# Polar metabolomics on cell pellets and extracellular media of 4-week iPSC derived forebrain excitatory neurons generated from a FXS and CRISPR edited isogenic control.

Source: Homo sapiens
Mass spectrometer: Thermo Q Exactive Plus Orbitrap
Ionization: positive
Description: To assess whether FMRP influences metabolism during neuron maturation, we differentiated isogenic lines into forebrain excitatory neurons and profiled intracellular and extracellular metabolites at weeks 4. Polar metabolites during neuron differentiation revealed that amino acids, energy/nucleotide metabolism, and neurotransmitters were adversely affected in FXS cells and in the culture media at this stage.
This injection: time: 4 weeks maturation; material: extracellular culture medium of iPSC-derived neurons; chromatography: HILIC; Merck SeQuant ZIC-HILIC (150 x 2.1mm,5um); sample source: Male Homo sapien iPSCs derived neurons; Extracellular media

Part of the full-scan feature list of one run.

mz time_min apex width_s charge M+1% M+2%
169.109 2.97 8.2e4 40 - - -
180.113 2.97 8.2e4 75 - - -
171.153 2.97 8.1e4 27 - - -
167.118 2.97 7.8e4 41 - - -
550.629 2.97 7.6e4 10 - - -
158.173 2.97 7.5e4 24 - - -
140.071 2.97 5.9e4 11 - - -
633.171 2.99 1.8e5 53 - - -
145.134 2.99 1.2e5 78 - - -
163.133 2.99 1.0e5 16 - - -
198.128 2.99 8.9e4 86 - - -
400.027 2.99 8.0e4 11 - - -
197.103 2.99 7.8e4 9 - - -
158.093 2.99 7.7e4 17 - - -
843.160 3.01 4.7e5 50 - - -
224.100 3.01 2.7e5 18 - - -
368.425 3.01 2.0e5 93 - - -
71.050 3.01 1.5e5 7 - - -
224.139 3.01 1.5e5 18 - - -
224.006 3.01 1.0e5 16 - - -
399.842 3.01 9.8e4 40 - - -
115.070 3.01 9.1e4 20 - - -
155.107 3.01 7.4e4 51 - - -
264.157 3.01 7.2e4 11 - - -
135.117 3.01 7.0e4 10 - - -
194.081 3.01 6.0e4 14 - - -
96.045 3.04 2.7e5 34 - - -
141.102 3.04 2.0e5 73 - - -
123.092 3.04 1.5e5 84 - - -
823.182 3.04 1.3e5 35 - - -
157.134 3.04 1.3e5 132 - - -
224.224 3.04 8.0e4 10 - - -
257.150 3.04 7.8e4 13 - - -
181.097 3.04 7.6e4 88 - - -
133.076 3.04 7.5e4 30 - - -
231.134 3.04 5.5e4 10 - - -
102.128 3.06 7.3e5 89 - - -
157.170 3.06 6.6e5 31 - - -
126.066 3.06 4.7e5 97 - - -
149.082 3.06 3.6e5 91 - - -
181.108 3.06 3.1e5 23 - - -
832.240 3.06 2.2e5 37 1 80 -
178.072 3.06 2.1e5 64 - - -
174.055 3.06 1.7e5 21 - - -
400.153 3.06 1.6e5 20 - - -
128.107 3.06 1.6e5 36 - - -
190.050 3.06 1.4e5 31 - - -
224.136 3.06 1.4e5 16 - - -
99.075 3.06 1.4e5 31 - - -
131.082 3.06 1.2e5 27 - - -
100.040 3.06 1.2e5 71 - - -
116.082 3.06 1.1e5 51 - - -
189.114 3.06 1.1e5 66 - - -
163.112 3.06 7.4e4 75 - - -
269.211 3.06 5.5e4 99 - - -
178.109 3.09 4.8e5 21 - - -
146.060 3.09 1.6e5 13 - - -
129.066 3.09 1.5e5 103 - - -
96.056 3.09 1.3e5 68 - - -
168.139 3.09 1.2e5 14 - - -
121.076 3.09 1.1e5 30 - - -
133.097 3.09 1.1e5 29 - - -
155.093 3.09 1.0e5 83 - - -
908.257 3.09 8.7e4 47 - - -
178.086 3.09 8.0e4 11 - - -
211.181 3.09 6.8e4 47 - - -
108.056 3.11 2.0e5 67 - - -
82.066 3.11 1.5e5 62 - - -
106.053 3.11 1.3e5 94 - - -
138.055 3.11 1.0e5 80 - - -
340.259 3.11 8.1e4 95 - - -
141.085 3.11 7.8e4 18 - - -
201.160 3.11 7.0e4 34 - - -
754.157 3.11 6.5e4 11 - - -
400.044 3.13 1.3e5 18 - - -
776.139 3.13 1.2e5 20 - - -
218.175 3.13 1.2e5 23 - - -
180.102 3.13 7.5e4 95 - - -
113.046 3.13 6.7e4 23 - - -
228.146 3.13 6.6e4 43 - - -
168.102 3.13 6.5e4 32 - - -
196.119 3.16 6.6e5 21 - - -
85.077 3.16 4.3e5 94 - - -
120.048 3.16 2.0e5 9 - - -
141.066 3.16 1.8e5 99 - - -
193.109 3.16 1.5e5 24 - - -
153.102 3.16 1.3e5 20 - - -
114.128 3.16 1.3e5 103 - - -
162.103 3.16 1.1e5 80 - - -
184.108 3.16 9.0e4 56 - - -
146.118 3.16 8.6e4 39 - - -
103.087 3.16 8.4e4 53 - - -
127.062 3.16 7.8e4 16 - - -
209.103 3.16 7.6e4 82 - - -
139.062 3.16 5.5e4 36 - - -
220.108 3.18 1.8e5 21 - - -
105.045 3.18 1.6e5 92 - - -
193.134 3.18 1.6e5 105 - - -
89.071 3.18 1.5e5 76 - - -
643.192 3.18 1.3e5 50 - - -
490.159 3.18 1.0e5 28 - - -
550.628 3.18 9.7e4 56 - - -
173.082 3.18 9.4e4 11 - - -
124.039 3.18 7.9e4 21 - - -
164.082 3.20 3.6e5 16 - - -
177.077 3.20 7.7e4 46 - - -
284.961 3.20 7.5e4 99 - - -
315.112 3.23 3.0e5 21 - - -
284.197 3.23 1.8e5 19 - - -
119.061 3.23 1.8e5 14 - - -
120.066 3.23 1.1e5 44 - - -
176.118 3.23 8.1e4 19 - - -
708.511 3.23 7.2e4 101 - - -
194.104 3.23 6.4e4 23 - - -
417.377 3.23 4.9e4 13 - - -
218.102 3.25 5.0e5 21 - - -
190.108 3.25 3.1e5 30 - - -
124.053 3.25 2.9e5 14 - - -
235.119 3.25 2.6e5 17 - - -
237.134 3.25 2.0e5 14 - - -
179.093 3.25 2.0e5 86 - - -
510.136 3.25 1.7e5 13 - - -
268.118 3.25 1.6e5 47 - - -
402.212 3.25 1.2e5 24 - - -
185.129 3.25 1.0e5 55 - - -
72.045 3.25 1.0e5 114 - - -
204.124 3.25 8.8e4 59 - - -
200.128 3.25 8.5e4 34 - - -
122.097 3.25 7.7e4 88 - - -
137.107 3.25 7.4e4 6 - - -
399.027 3.25 6.4e4 14 - - -
154.050 3.25 6.2e4 16 - - -
150.128 3.25 6.1e4 30 - - -
158.093 3.25 5.3e4 14 - - -
99.056 3.28 7.2e5 93 - - -
80.050 3.28 3.0e5 24 - - -
444.066 3.28 2.8e5 16 - - -
144.066 3.28 1.7e5 152 - - -
75.056 3.28 1.7e5 104 - - -
228.124 3.28 7.7e4 42 - - -
174.113 3.30 1.9e5 27 - - -
428.275 3.30 1.5e5 71 - - -
132.121 3.30 1.4e5 29 - - -
288.155 3.30 1.3e5 29 - - -
356.156 3.30 1.0e5 17 - - -
229.119 3.30 1.0e5 16 - - -
160.097 3.30 8.4e4 31 - - -
146.154 3.30 7.5e4 92 - - -
116.127 3.30 5.1e4 29 - - -
97.040 3.32 1.9e5 26 - - -
168.090 3.32 1.0e5 14 - - -
195.088 3.32 6.9e4 29 - - -
88.051 3.32 6.2e4 33 - - -
140.071 3.32 6.0e4 26 - - -
153.091 3.32 5.9e4 20 - - -
119.090 3.32 4.8e4 26 - - -
555.176 3.32 4.4e4 17 - - -
230.139 3.32 4.4e4 19 - - -
170.118 3.35 3.1e5 30 - - -
139.098 3.35 1.9e5 33 - - -
124.112 3.35 1.1e5 40 - - -
907.259 3.35 8.7e4 76 - - -
703.213 3.35 7.4e4 36 - - -
218.139 3.35 7.4e4 27 - - -
165.102 3.35 6.5e4 75 - - -
113.083 3.35 5.2e4 17 - - -
150.092 3.35 5.2e4 33 - - -
539.164 3.35 5.0e4 13 - - -
197.129 3.35 4.7e4 10 - - -
161.092 3.35 4.7e4 11 - - -
233.186 3.35 4.7e4 9 - - -
156.113 3.35 4.2e4 22 - - -
153.066 3.37 5.6e5 16 - - -
263.096 3.37 5.1e5 19 1 18 -
279.159 3.37 1.9e5 151 - - -
142.123 3.37 1.9e5 74 - - -
250.093 3.37 1.7e5 16 - - -
286.958 3.37 7.5e4 10 - - -
316.176 3.37 7.2e4 17 - - -
226.180 3.37 5.6e4 29 - - -
130.087 3.39 3.3e5 24 - - -
187.108 3.39 8.4e4 52 - - -
207.124 3.39 6.2e4 77 - - -
169.109 3.39 5.4e4 22 - - -
214.108 3.39 5.2e4 26 - - -
113.046 3.39 4.5e4 19 - - -
148.097 3.42 2.9e5 32 - - -
123.067 3.42 1.7e5 37 - - -
299.081 3.42 4.9e4 7 - - -
141.085 3.42 4.3e4 14 - - -
197.104 3.44 3.4e5 19 - - -
133.080 3.44 5.3e4 17 - - -
343.307 3.44 5.2e4 26 - - -
269.100 3.44 4.8e4 24 - - -
154.990 3.49 1.3e5 62 - - -
704.212 3.49 5.9e4 19 - - -
246.157 3.49 5.2e4 9 - - -
126.055 3.51 2.3e5 95 - - -
663.453 3.51 6.3e4 78 - - -
242.284 3.51 5.2e4 12 - - -
246.183 3.51 4.7e4 12 - - -
85.029 3.51 4.7e4 14 - - -
183.149 3.51 4.0e4 10 - - -
274.910 3.51 3.8e4 9 - - -
149.071 3.54 2.3e5 23 - - -
248.175 3.54 6.8e4 20 - - -
87.100 3.54 4.4e4 7 - - -
237.164 3.54 4.1e4 12 - - -
143.082 3.56 2.8e5 103 - - -
111.075 3.56 7.2e4 23 - - -
206.093 3.56 5.8e4 13 - - -
924.267 3.56 4.7e4 23 - - -
256.059 3.56 4.0e4 12 - - -
244.154 3.59 1.5e5 26 - - -
156.102 3.59 9.0e4 84 - - -
187.144 3.59 4.9e4 13 - - -
153.114 3.59 4.5e4 13 - - -
139.050 3.61 6.3e5 17 - - -
252.109 3.61 6.9e4 17 - - -
93.045 3.61 6.8e4 29 - - -
445.120 3.61 5.8e4 29 - - -
309.227 3.61 5.5e4 75 - - -
369.428 3.61 4.8e4 29 - - -
146.027 3.64 2.3e5 19 - - -
191.180 3.64 7.3e4 78 - - -
172.170 3.64 7.2e4 102 - - -
184.133 3.64 6.0e4 35 - - -
136.112 3.64 5.9e4 27 - - -
140.038 3.64 5.4e4 12 - - -
835.238 3.64 5.3e4 27 - - -
105.070 3.64 3.8e4 16 - - -
223.064 3.64 3.7e4 9 - - -
170.074 3.66 5.7e5 16 - - -
106.087 3.66 2.3e5 102 - - -
153.077 3.66 1.2e5 40 - - -
170.069 3.66 1.2e5 14 - - -
195.081 3.66 1.1e5 16 - - -
152.064 3.66 8.5e4 10 - - -
263.139 3.66 6.0e4 24 - - -
186.222 3.66 5.2e4 12 - - -
252.025 3.66 4.5e4 17 - - -
180.077 3.66 4.3e4 17 - - -
271.075 3.68 1.3e5 22 - - -
106.066 3.68 9.4e4 19 - - -
215.077 3.68 5.1e4 13 - - -
211.108 3.68 4.4e4 9 - - -
91.095 3.68 4.1e4 17 - - -
124.076 3.71 5.1e5 14 - - -
347.141 3.71 1.6e5 9 - - -
274.055 3.71 1.6e5 11 - - -
168.946 3.71 6.9e4 71 - - -
133.105 3.71 6.5e4 84 - - -
704.211 3.71 5.1e4 36 - - -
852.249 3.71 4.8e4 20 - - -
222.122 3.71 4.7e4 10 - - -
196.078 3.73 3.5e5 14 - - -
137.046 3.73 2.2e5 33 - - -
229.155 3.73 1.1e5 36 - - -
193.097 3.73 1.1e5 14 - - -
208.133 3.73 7.8e4 63 - - -
399.127 3.73 6.7e4 17 - - -
296.052 3.73 6.3e4 59 - - -
261.121 3.73 5.4e4 19 - - -
274.910 3.73 4.5e4 22 - - -
170.089 3.75 4.4e5 16 - - -
125.082 3.75 3.2e5 9 - - -
170.071 3.75 2.3e5 13 - - -
170.096 3.75 2.1e5 9 - - -
170.066 3.75 2.0e5 9 - - -
170.093 3.75 1.2e5 16 - - -
204.049 3.75 8.6e4 23 - - -
170.103 3.75 8.3e4 17 - - -
244.264 3.75 7.0e4 27 - - -
170.057 3.75 7.0e4 14 - - -
200.092 3.75 6.7e4 99 - - -
339.264 3.75 6.3e4 7 - - -
156.991 3.75 5.9e4 65 - - -
98.073 3.75 5.4e4 11 - - -
192.102 3.75 5.1e4 16 - - -
122.060 3.78 1.9e5 19 - - -
220.056 3.78 1.2e5 20 - - -
176.092 3.78 1.2e5 32 - - -
154.123 3.78 8.9e4 46 - - -
168.102 3.78 5.2e4 32 - - -
149.096 3.78 4.8e4 17 - - -
133.080 3.78 4.6e4 10 - - -
127.062 3.78 4.5e4 14 - - -
95.061 3.80 6.7e5 74 - - -
167.082 3.80 2.5e5 19 - - -
182.165 3.80 1.7e5 122 - - -
154.061 3.80 8.8e4 27 - - -
101.060 3.80 6.9e4 71 - - -
306.072 3.80 5.5e4 11 - - -
169.109 3.80 3.7e4 14 - - -
139.018 3.83 2.0e5 92 - - -
94.066 3.83 1.7e5 19 - - -
186.076 3.83 7.7e4 20 - - -
130.050 3.83 6.9e4 26 - - -
436.342 3.83 5.5e4 14 - - -
106.053 3.85 1.1e5 56 - - -
283.104 3.85 8.7e4 22 - - -
305.085 3.85 5.6e4 12 - - -
217.118 3.87 2.0e5 25 - - -
377.145 3.87 1.4e5 22 - - -
234.185 3.87 6.0e4 38 - - -
140.057 3.87 4.7e4 10 - - -
151.062 3.90 1.9e5 17 - - -
405.199 3.90 7.4e4 75 - - -
233.151 3.90 7.3e4 29 - - -
256.059 3.90 5.3e4 36 - - -
143.154 3.92 3.2e5 36 - - -
312.130 3.92 2.5e5 22 - - -
180.088 3.92 1.3e5 22 - - -
334.112 3.92 8.1e4 19 - - -
245.101 3.92 5.0e4 30 - - -
228.123 3.92 4.9e4 26 - - -
97.992 3.92 4.7e4 27 - - -
252.025 3.92 4.1e4 17 - - -
234.134 3.95 1.5e5 29 - - -
174.149 3.95 1.2e5 9 - - -
212.033 3.95 8.9e4 74 - - -
166.975 3.95 5.5e4 71 - - -
560.470 3.95 4.8e4 22 - - -
154.134 3.95 4.3e4 19 - - -
85.029 3.97 1.0e5 26 - - -
232.142 3.97 9.1e4 20 - - -
173.082 3.97 5.5e4 58 - - -
630.192 3.97 4.0e4 12 - - -
238.180 3.97 4.0e4 32 - - -
253.093 4.02 8.3e4 14 - - -
234.918 4.02 8.2e4 55 - - -
286.958 4.02 5.6e4 61 - - -
343.306 4.02 4.4e4 14 - - -
531.407 4.02 4.1e4 12 - - -
269.161 4.04 6.5e4 20 - - -
182.118 4.04 5.4e4 30 - - -
237.164 4.04 4.6e4 13 - - -
215.158 4.04 4.5e4 20 - - -
221.074 4.04 4.3e4 26 - - -
133.080 4.04 3.9e4 35 - - -
212.165 4.04 3.9e4 20 - - -
166.123 4.04 3.4e4 16 - - -
216.160 4.07 6.4e4 25 - - -
393.297 4.07 5.0e4 36 - - -
369.428 4.07 3.9e4 19 - - -
96.064 4.07 3.9e4 15 - - -
137.059 4.07 3.8e4 22 - - -
223.064 4.07 3.7e4 33 - - -
172.112 4.07 3.7e4 13 - - -
416.373 4.09 1.4e5 125 - - -
180.138 4.09 9.4e4 85 - - -
339.264 4.09 7.0e4 42 - - -
400.887 4.09 5.2e4 42 - - -
183.113 4.09 5.2e4 13 - - -
226.180 4.09 5.2e4 43 - - -
162.076 4.09 4.6e4 9 - - -
259.190 4.09 3.8e4 19 - - -
311.269 4.09 3.8e4 26 - - -
167.118 4.09 3.7e4 12 - - -
128.071 4.12 2.6e5 156 - - -
200.128 4.12 5.2e4 28 - - -
178.036 4.12 5.1e4 17 - - -
183.088 4.14 9.4e4 25 - - -
209.154 4.14 3.9e4 17 - - -
159.157 4.14 3.6e4 20 - - -
123.075 4.14 3.1e4 13 - - -
144.928 4.16 2.8e5 75 - - -
177.077 4.16 3.5e4 9 - - -
228.086 4.19 9.3e4 20 - - -
78.956 4.19 5.0e4 42 - - -
208.170 4.19 4.6e4 36 - - -
211.200 4.19 4.0e4 13 - - -
778.230 4.19 3.9e4 16 - - -
162.113 4.21 6.6e4 74 - - -
390.117 4.21 5.4e4 25 - - -
192.986 4.21 4.6e4 7 - - -
239.981 4.21 4.4e4 9 - - -
246.134 4.21 3.4e4 26 - - -
224.114 4.24 9.6e4 26 - - -
215.077 4.24 4.1e4 35 - - -
187.098 4.24 4.0e4 26 - - -
258.108 4.26 1.5e5 17 - - -
436.342 4.26 6.2e4 39 - - -
189.123 4.26 4.8e4 17 - - -
136.112 4.26 4.3e4 39 - - -
139.123 4.29 6.9e5 108 - - -
132.066 4.29 1.2e5 33 - - -
402.126 4.29 6.9e4 38 - - -
680.479 4.29 3.7e4 15 - - -
118.087 4.31 7.0e5 17 - - -
112.051 4.31 5.1e5 20 - - -
222.085 4.31 3.2e5 16 - - -
183.076 4.31 2.6e5 16 - - -
251.070 4.31 1.9e5 19 - - -
200.103 4.31 1.9e5 16 - - -
280.090 4.31 1.2e5 16 - - -
99.075 4.31 4.1e4 10 - - -
110.097 4.31 3.7e4 19 - - -
127.062 4.31 3.7e4 10 - - -
172.112 4.31 3.4e4 17 - - -
